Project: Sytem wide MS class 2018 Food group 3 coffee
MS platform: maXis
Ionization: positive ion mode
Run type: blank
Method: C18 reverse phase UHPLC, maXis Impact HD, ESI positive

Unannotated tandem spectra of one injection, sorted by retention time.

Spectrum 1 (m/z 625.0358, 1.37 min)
# ABUNDANT (above 40% of base peak)
622.0291
# LESS ABUNDANT (10-40%)
540.0059 623.0320
# LOW ABUNDANCE (below 10%)
477.9896 558.0152

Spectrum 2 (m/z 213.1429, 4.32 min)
# ABUNDANT (above 40% of base peak)
129.0477
# LESS ABUNDANT (10-40%)
113.0168 131.0266 145.0420 213.1394
# LOW ABUNDANCE (below 10%)
111.0381 127.0295 130.0504 179.0981 195.1305 197.1114

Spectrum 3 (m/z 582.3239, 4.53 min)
# ABUNDANT (above 40% of base peak)
582.3210
# LOW ABUNDANCE (below 10%)
558.0206

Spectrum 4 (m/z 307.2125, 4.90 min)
# ABUNDANT (above 40% of base peak)
171.0136
# LESS ABUNDANT (10-40%)
121.0137 137.0072 153.0033 155.0187 172.0144
# LOW ABUNDANCE (below 10%)
156.9990 173.0094 223.1208

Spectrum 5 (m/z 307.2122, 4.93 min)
# ABUNDANT (above 40% of base peak)
155.0191 171.0135
# LESS ABUNDANT (10-40%)
121.0133 137.0077 153.0030 172.0137
# LOW ABUNDANCE (below 10%)
138.0089 139.0268 154.0036 156.0203 156.9982 173.0116 223.1173 243.0544

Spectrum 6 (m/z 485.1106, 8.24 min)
# ABUNDANT (above 40% of base peak)
485.1117

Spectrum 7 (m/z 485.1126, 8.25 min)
# ABUNDANT (above 40% of base peak)
485.1127
# LOW ABUNDANCE (below 10%)
225.0464

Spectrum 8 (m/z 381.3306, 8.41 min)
# ABUNDANT (above 40% of base peak)
381.3298
# LESS ABUNDANT (10-40%)
129.0470 145.0423 363.3188
# LOW ABUNDANCE (below 10%)
111.0370 113.0175 347.2843 364.3253 365.3025

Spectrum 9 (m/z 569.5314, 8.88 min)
# ABUNDANT (above 40% of base peak)
569.5318
# LOW ABUNDANCE (below 10%)
117.0745 131.0840 313.2988 317.2546 331.3019

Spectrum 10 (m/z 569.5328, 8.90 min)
# ABUNDANT (above 40% of base peak)
569.5322
# LESS ABUNDANT (10-40%)
317.2526
# LOW ABUNDANCE (below 10%)
128.9534 131.0886

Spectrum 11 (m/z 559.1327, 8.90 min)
# ABUNDANT (above 40% of base peak)
559.1313
# LOW ABUNDANCE (below 10%)
301.2122

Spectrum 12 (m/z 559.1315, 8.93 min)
# ABUNDANT (above 40% of base peak)
559.1318
# LOW ABUNDANCE (below 10%)
223.0630 224.0608 225.0482 227.0413 286.0113 287.0053 299.0615 300.0625 301.0591 357.0671
